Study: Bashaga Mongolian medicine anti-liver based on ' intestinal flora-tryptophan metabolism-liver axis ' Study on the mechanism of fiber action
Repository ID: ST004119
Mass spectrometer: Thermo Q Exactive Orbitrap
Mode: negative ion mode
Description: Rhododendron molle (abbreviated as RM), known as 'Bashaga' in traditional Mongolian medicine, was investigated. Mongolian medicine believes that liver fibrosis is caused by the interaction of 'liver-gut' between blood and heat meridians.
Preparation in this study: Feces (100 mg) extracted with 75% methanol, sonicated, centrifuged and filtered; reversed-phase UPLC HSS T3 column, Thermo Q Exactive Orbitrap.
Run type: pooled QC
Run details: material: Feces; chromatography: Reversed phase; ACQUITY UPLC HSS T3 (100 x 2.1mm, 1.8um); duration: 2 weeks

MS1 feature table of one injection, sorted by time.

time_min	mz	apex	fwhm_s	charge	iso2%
0.38	158.870	3.6e4	43	-	-
0.38	251.851	3.5e4	35	-	-
0.38	292.879	3.1e4	15	-	-
0.38	184.881	2.8e4	22	-	-
0.41	116.931	4.1e4	39	-	-
0.45	257.894	6.0e4	52	-	-
0.48	212.908	2.4e4	37	-	-
0.52	245.904	3.4e4	45	-	-
0.56	420.814	4.4e4	50	-	-
0.59	324.846	1.3e5	54	-	-
0.63	249.907	5.0e4	39	-	-
0.63	116.923	3.9e4	11	-	-
0.77	116.932	4.2e4	17	-	-
0.77	116.923	3.6e4	22	-	-
0.81	248.894	3.9e4	22	-	-
0.88	102.947	1.0e5	52	-	-
0.88	308.864	3.1e4	35	-	-
0.88	116.924	3.1e4	11	-	-
0.95	292.896	3.4e5	10	-	-
0.95	136.891	3.1e5	12	-	-
0.95	247.899	1.4e5	6	-	-
0.99	304.909	4.8e5	10	-	-
0.99	344.889	2.6e5	10	-	-
0.99	299.885	2.0e5	8	-	-
0.99	278.915	1.7e5	8	-	-
0.99	315.873	1.4e5	10	-	-
0.99	422.887	1.0e5	8	-	-
1.02	298.883	5.2e5	10	-	-
1.02	476.920	4.7e5	6	-	-
1.02	322.917	4.2e5	8	-	-
1.02	533.889	4.2e5	8	-	-
1.02	270.943	4.0e5	8	-	-
1.02	164.963	3.8e5	8	-	-
1.02	491.915	3.8e5	8	-	-
1.02	375.935	3.6e5	8	-	-
1.02	376.910	3.4e5	8	-	-
1.02	266.925	3.0e5	8	-	-
1.02	316.894	2.8e5	8	-	-
1.02	406.909	2.7e5	8	-	-
1.02	307.924	2.5e5	8	-	-
1.02	503.867	2.5e5	8	-	-
1.02	458.870	2.2e5	8	-	-
1.02	321.898	2.2e5	8	-	-
1.02	236.932	1.8e5	8	-	-
1.02	428.841	1.4e5	12	-	-
1.02	102.987	1.2e5	8	-	-
1.02	178.948	6.3e4	15	-	-
1.05	131.983	4.8e5	12	-	-
1.05	148.949	3.4e5	12	-	-
1.05	147.973	3.3e5	12	-	-
1.05	234.935	3.0e5	8	-	-
1.05	420.890	2.9e5	8	-	-
1.05	392.887	2.3e5	8	-	-
1.05	228.969	2.1e5	13	-	-
1.05	131.978	2.1e5	8	-	-
1.05	150.946	2.0e5	12	-	-
1.05	278.908	1.9e5	8	-	-
1.05	405.864	1.8e5	8	-	-
1.05	303.912	1.3e5	10	-	-
1.05	165.939	1.3e5	8	-	-
1.09	144.922	5.1e5	8	-	-
1.09	100.932	4.0e5	11	-	-
1.09	173.925	3.5e5	11	-	-
1.09	146.938	3.4e5	13	-	-
1.09	145.930	3.1e5	10	-	-
1.09	492.896	2.2e5	13	-	-
1.09	459.871	1.1e5	10	-	-
1.09	118.965	6.3e4	8	-	-
1.13	524.844	4.5e5	13	-	-
1.13	362.941	3.6e5	8	-	-
1.13	258.917	2.9e5	9	-	-
1.13	526.842	2.2e5	8	-	-
1.13	259.930	2.0e5	13	-	-
1.13	345.889	9.6e4	17	-	-
1.16	248.960	3.7e5	11	-	-
1.16	190.928	3.4e5	11	-	-
1.16	327.918	2.9e5	9	-	-
1.16	366.868	2.2e5	9	-	-
1.16	382.843	1.5e5	9	-	-
1.16	145.097	1.3e5	9	-	-
1.20	173.104	3.3e5	10	-	-
1.20	162.939	2.7e5	9	-	-
1.27	219.845	3.5e5	12	-	-
1.27	221.842	2.9e5	6	-	-
1.27	307.151	1.3e5	10	-	-
1.27	284.125	1.1e5	10	-	-
1.27	261.979	1.1e5	12	-	-
1.27	265.949	9.0e4	21	-	-
1.30	124.006	4.7e5	10	-	-
1.30	196.028	4.5e5	10	-	-
1.30	317.147	4.5e5	10	-	-
1.30	205.082	4.1e5	8	-	-
1.30	125.872	4.0e5	12	-	-
1.30	122.893	3.7e5	12	-	-
1.30	175.072	3.7e5	12	-	-
1.30	270.911	3.6e5	8	-	-
1.30	289.141	3.6e5	10	-	-
1.30	204.087	3.1e5	10	-	-
1.30	334.126	3.1e5	8	-	-
1.30	202.071	3.1e5	21	-	-
